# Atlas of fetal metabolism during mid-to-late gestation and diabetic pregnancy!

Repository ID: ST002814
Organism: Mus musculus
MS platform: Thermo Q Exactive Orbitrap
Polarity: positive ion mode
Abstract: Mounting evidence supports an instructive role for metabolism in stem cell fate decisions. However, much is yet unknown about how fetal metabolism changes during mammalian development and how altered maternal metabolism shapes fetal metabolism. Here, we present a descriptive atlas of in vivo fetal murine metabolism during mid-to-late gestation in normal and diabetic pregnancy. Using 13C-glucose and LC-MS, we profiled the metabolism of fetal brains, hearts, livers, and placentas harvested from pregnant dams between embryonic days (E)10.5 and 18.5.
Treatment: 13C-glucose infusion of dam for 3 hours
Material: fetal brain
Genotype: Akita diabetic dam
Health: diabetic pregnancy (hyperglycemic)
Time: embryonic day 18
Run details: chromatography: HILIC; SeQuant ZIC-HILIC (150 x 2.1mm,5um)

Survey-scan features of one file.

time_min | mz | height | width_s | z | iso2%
6.80 | 236.0722 | 4.7e4 | 34 | - | -
6.80 | 441.1528 | 4.3e4 | 15 | - | -
6.80 | 396.1273 | 4.1e4 | 12 | - | -
6.80 | 311.1070 | 3.8e4 | 25 | - | -
6.80 | 392.1192 | 3.5e4 | 12 | - | -
6.80 | 234.0964 | 3.4e4 | 25 | - | -
6.80 | 200.1025 | 3.4e4 | 31 | - | -
6.80 | 327.1020 | 3.3e4 | 15 | - | -
6.80 | 236.1120 | 2.9e4 | 34 | - | -
6.80 | 230.0264 | 2.9e4 | 25 | - | -
6.80 | 208.0631 | 2.9e4 | 12 | - | -
6.80 | 128.0704 | 2.5e4 | 50 | - | -
6.80 | 502.2734 | 2.4e4 | 18 | - | -
6.80 | 324.1153 | 2.4e4 | 15 | - | -
6.80 | 487.2772 | 2.3e4 | 12 | - | -
6.80 | 323.9971 | 1.8e4 | 12 | - | -
6.85 | 121.0624 | 1.9e5 | 18 | - | -
6.85 | 212.0837 | 1.9e5 | 40 | - | -
6.85 | 290.1334 | 1.8e5 | 21 | 1 | 16
6.85 | 189.0863 | 1.6e5 | 21 | - | -
6.85 | 230.1207 | 1.6e5 | 49 | - | -
6.85 | 219.0466 | 1.4e5 | 15 | - | -
6.85 | 120.0839 | 1.2e5 | 15 | - | -
6.85 | 279.0464 | 1.1e5 | 12 | - | -
6.85 | 120.0585 | 8.5e4 | 18 | - | -
6.85 | 401.2128 | 7.2e4 | 21 | - | -
6.85 | 120.0742 | 6.9e4 | 15 | - | -
6.85 | 308.0897 | 6.3e4 | 34 | - | -
6.85 | 148.0599 | 5.4e4 | 21 | - | -
6.85 | 250.0845 | 4.9e4 | 18 | - | -
6.85 | 294.1170 | 4.9e4 | 18 | - | -
6.85 | 176.0911 | 4.5e4 | 71 | - | -
6.85 | 231.0966 | 3.7e4 | 18 | - | -
6.85 | 265.0843 | 3.7e4 | 15 | - | -
6.85 | 245.1123 | 3.5e4 | 31 | - | -
6.85 | 186.1062 | 3.0e4 | 28 | - | -
6.85 | 210.0965 | 2.5e4 | 40 | - | -
6.85 | 330.1380 | 2.4e4 | 15 | - | -
6.85 | 138.5990 | 2.4e4 | 12 | - | -
6.85 | 191.0930 | 2.4e4 | 15 | - | -
6.85 | 193.1329 | 2.1e4 | 34 | - | -
6.85 | 186.1231 | 1.7e4 | 22 | - | -
6.91 | 360.1484 | 1.9e5 | 15 | - | -
6.91 | 272.1423 | 1.9e5 | 15 | 1 | -
6.91 | 268.1290 | 1.8e5 | 18 | - | -
6.91 | 108.0109 | 1.3e5 | 12 | - | -
6.91 | 269.1321 | 1.1e5 | 15 | - | -
6.91 | 212.1739 | 1.0e5 | 40 | - | -
6.91 | 203.1018 | 4.7e4 | 12 | - | -
6.91 | 228.1223 | 3.3e4 | 37 | - | -
6.91 | 159.0506 | 2.0e4 | 15 | - | -
6.96 | 620.1215 | 1.9e5 | 12 | - | -
6.96 | 745.1350 | 1.6e5 | 12 | - | -
6.96 | 212.1255 | 1.6e5 | 49 | - | -
6.96 | 219.1332 | 1.6e5 | 15 | - | -
6.96 | 223.0804 | 1.4e5 | 18 | - | -
6.96 | 188.1024 | 1.2e5 | 24 | - | -
6.96 | 383.0849 | 8.5e4 | 18 | - | -
6.96 | 284.0786 | 5.1e4 | 15 | - | -
6.96 | 123.0550 | 3.1e4 | 46 | - | -
7.01 | 280.0907 | 1.8e5 | 15 | - | -
7.01 | 247.1392 | 1.7e5 | 15 | - | -
7.01 | 233.1123 | 1.3e5 | 15 | - | -
7.01 | 328.1128 | 9.9e4 | 15 | - | -
7.01 | 385.1523 | 8.0e4 | 12 | - | -
7.01 | 144.9816 | 7.3e4 | 21 | - | -
7.01 | 284.0650 | 7.1e4 | 12 | - | -
7.01 | 311.1342 | 7.0e4 | 15 | - | -
7.01 | 240.1069 | 4.0e4 | 24 | - | -
7.06 | 315.1477 | 6.3e4 | 18 | - | -
7.06 | 163.9773 | 5.5e4 | 12 | - | -
7.06 | 229.0844 | 5.0e4 | 15 | - | -
7.11 | 515.2109 | 1.7e5 | 12 | - | -
7.11 | 98.9834 | 1.6e5 | 12 | - | -
7.11 | 110.0071 | 1.0e5 | 18 | - | -
7.11 | 86.0603 | 8.6e4 | 46 | - | -
7.16 | 633.1509 | 1.8e5 | 12 | - | -
7.16 | 751.0911 | 1.6e5 | 15 | - | -
7.16 | 398.0316 | 1.4e5 | 24 | - | -
7.16 | 90.0456 | 1.3e5 | 27 | - | -
7.21 | 508.1374 | 1.9e5 | 18 | - | -
7.21 | 340.0827 | 1.4e5 | 12 | - | -
7.21 | 598.0967 | 1.4e5 | 21 | - | -
7.21 | 90.0327 | 1.2e5 | 21 | - | -
7.25 | 251.0795 | 1.7e5 | 18 | - | -
7.25 | 250.9945 | 9.9e4 | 18 | - | -
7.30 | 263.2580 | 1.8e5 | 18 | - | -
7.30 | 258.0748 | 1.3e5 | 36 | - | -
7.30 | 473.0832 | 9.1e4 | 12 | - | -
7.35 | 235.0409 | 1.7e5 | 21 | - | -
7.35 | 325.1524 | 1.0e5 | 30 | - | -
7.40 | 249.1547 | 1.9e5 | 24 | - | -
7.40 | 479.1378 | 1.8e5 | 18 | - | -
7.40 | 123.0553 | 1.8e5 | 30 | - | -
7.40 | 647.1315 | 1.6e5 | 12 | - | -
7.40 | 73.7899 | 8.4e4 | 18 | - | -
7.45 | 177.0385 | 1.3e5 | 21 | - | -
7.50 | 101.0711 | 1.8e5 | 30 | - | -
7.55 | 295.1510 | 1.5e5 | 12 | - | -
7.55 | 189.1225 | 1.3e5 | 18 | - | -
7.61 | 358.1625 | 1.7e5 | 15 | - | -
7.61 | 768.1180 | 1.1e5 | 15 | - | -
7.61 | 308.1515 | 7.6e4 | 12 | - | -
7.66 | 615.1722 | 1.5e5 | 12 | 1 | -
7.66 | 266.1224 | 1.3e5 | 27 | - | -
7.66 | 273.0740 | 1.3e5 | 18 | - | -
7.66 | 349.1161 | 7.9e4 | 15 | - | -
7.66 | 179.0479 | 7.6e4 | 12 | - | -
7.70 | 309.1279 | 1.2e5 | 12 | - | -
7.70 | 519.1768 | 7.6e4 | 12 | - | -
7.70 | 308.2314 | 5.6e4 | 12 | - | -
7.75 | 291.0836 | 1.9e5 | 27 | - | -
7.75 | 227.1130 | 1.4e5 | 21 | - | -
7.75 | 104.0770 | 1.3e5 | 15 | - | -
7.75 | 523.1445 | 8.6e4 | 18 | - | -
7.75 | 104.0627 | 8.5e4 | 27 | - | -
7.75 | 361.1815 | 7.6e4 | 12 | - | -
7.80 | 471.1389 | 1.8e5 | 18 | - | -
7.80 | 148.0117 | 1.7e5 | 30 | - | -
7.80 | 104.1000 | 1.5e5 | 33 | - | -
7.80 | 207.1335 | 1.4e5 | 21 | - | -
7.80 | 104.0566 | 1.2e5 | 24 | - | -
7.80 | 175.0709 | 1.2e5 | 27 | - | -
7.80 | 105.0853 | 1.2e5 | 21 | - | -
7.80 | 105.0452 | 9.0e4 | 12 | - | -
7.80 | 319.1250 | 8.7e4 | 12 | - | -
7.80 | 128.0703 | 6.8e4 | 27 | - | -
7.80 | 89.0704 | 5.7e4 | 21 | - | -
7.85 | 148.1072 | 1.9e5 | 24 | - | -
7.85 | 391.1368 | 8.7e4 | 12 | - | -
7.85 | 238.0442 | 8.6e4 | 30 | - | -
7.85 | 150.1155 | 6.5e4 | 21 | - | -
7.85 | 297.1467 | 6.4e4 | 18 | - | -
7.85 | 477.1593 | 6.2e4 | 12 | - | -
7.85 | 98.9817 | 5.4e4 | 33 | - | -
7.85 | 150.0605 | 5.3e4 | 27 | - | -
7.85 | 149.1113 | 5.3e4 | 27 | - | -
7.85 | 151.0636 | 4.4e4 | 15 | - | -
7.85 | 80.0499 | 3.6e4 | 15 | - | -
7.90 | 287.1355 | 2.0e5 | 18 | - | -
7.90 | 156.0414 | 1.3e5 | 24 | - | -
7.90 | 104.0552 | 1.0e5 | 24 | - | -
7.90 | 103.0584 | 7.2e4 | 24 | - | -
7.90 | 80.9732 | 6.3e4 | 27 | - | -
7.90 | 91.7836 | 4.3e4 | 18 | - | -
7.90 | 427.1489 | 4.1e4 | 24 | - | -
7.95 | 136.0506 | 1.9e5 | 12 | - | -
7.95 | 550.2035 | 1.8e5 | 12 | - | -
7.95 | 367.1618 | 1.5e5 | 21 | - | -
7.95 | 339.1067 | 1.4e5 | 21 | - | -
7.95 | 104.0756 | 1.4e5 | 24 | - | -
7.95 | 149.0571 | 1.4e5 | 15 | - | -
7.95 | 367.2201 | 1.1e5 | 12 | - | -
7.95 | 86.0960 | 1.0e5 | 18 | - | -
7.95 | 150.0465 | 8.9e4 | 24 | - | -
7.95 | 421.1098 | 8.7e4 | 21 | - | -
7.95 | 513.1371 | 7.0e4 | 30 | - | -
7.95 | 425.0423 | 5.6e4 | 30 | - | -
7.95 | 150.0751 | 5.4e4 | 21 | - | -
7.95 | 71.0725 | 5.3e4 | 18 | - | -
8.00 | 389.1197 | 2.0e5 | 18 | - | -
8.00 | 366.9505 | 8.4e4 | 21 | - | -
8.00 | 339.1413 | 7.9e4 | 24 | - | -
8.00 | 353.1070 | 7.9e4 | 24 | - | -
8.00 | 146.1647 | 5.7e4 | 18 | - | -
8.00 | 345.1049 | 5.3e4 | 21 | - | -
8.00 | 149.0154 | 5.1e4 | 30 | - | -
8.05 | 184.0524 | 1.9e5 | 33 | - | -
8.05 | 336.1389 | 1.8e5 | 18 | - | -
8.05 | 184.1119 | 1.6e5 | 13 | - | -
8.05 | 582.2085 | 9.0e4 | 16 | - | -
8.05 | 144.0651 | 6.7e4 | 31 | - | -
8.11 | 301.1258 | 1.9e5 | 16 | - | -
8.11 | 116.0342 | 1.8e5 | 22 | - | -
8.11 | 88.0397 | 1.8e5 | 22 | - | -
8.11 | 359.1200 | 1.1e5 | 19 | - | -
8.11 | 222.0283 | 1.1e5 | 27 | - | -
8.11 | 274.0674 | 1.0e5 | 19 | - | -
8.11 | 384.1130 | 8.3e4 | 16 | - | -
8.11 | 164.0912 | 7.9e4 | 25 | - | -
8.11 | 177.0519 | 7.5e4 | 16 | - | -
8.11 | 428.1769 | 6.4e4 | 19 | - | -
8.11 | 154.0439 | 4.1e4 | 663 | - | -
8.16 | 198.0840 | 1.4e5 | 19 | - | -
8.16 | 177.0998 | 9.7e4 | 19 | - | -
8.16 | 246.0786 | 9.0e4 | 28 | - | -
8.16 | 113.0710 | 8.8e4 | 22 | - | -
8.16 | 119.0895 | 5.9e4 | 769 | - | -
8.16 | 281.1240 | 4.9e4 | 9 | - | -
8.16 | 250.0923 | 4.4e4 | 19 | - | -
8.16 | 119.0581 | 4.0e4 | 15 | - | -
8.16 | 251.0863 | 3.9e4 | 12 | - | -
8.16 | 74.0240 | 3.6e4 | 16 | - | -
8.16 | 70.0650 | 2.5e4 | 19 | - | -
8.21 | 378.0683 | 1.8e5 | 15 | - | -
8.21 | 329.1477 | 1.1e5 | 19 | - | -
8.21 | 275.0515 | 7.4e4 | 15 | - | -
8.21 | 176.1275 | 7.3e4 | 22 | - | -
8.21 | 214.0103 | 7.1e4 | 19 | - | -
8.21 | 102.1279 | 7.0e4 | 25 | - | -
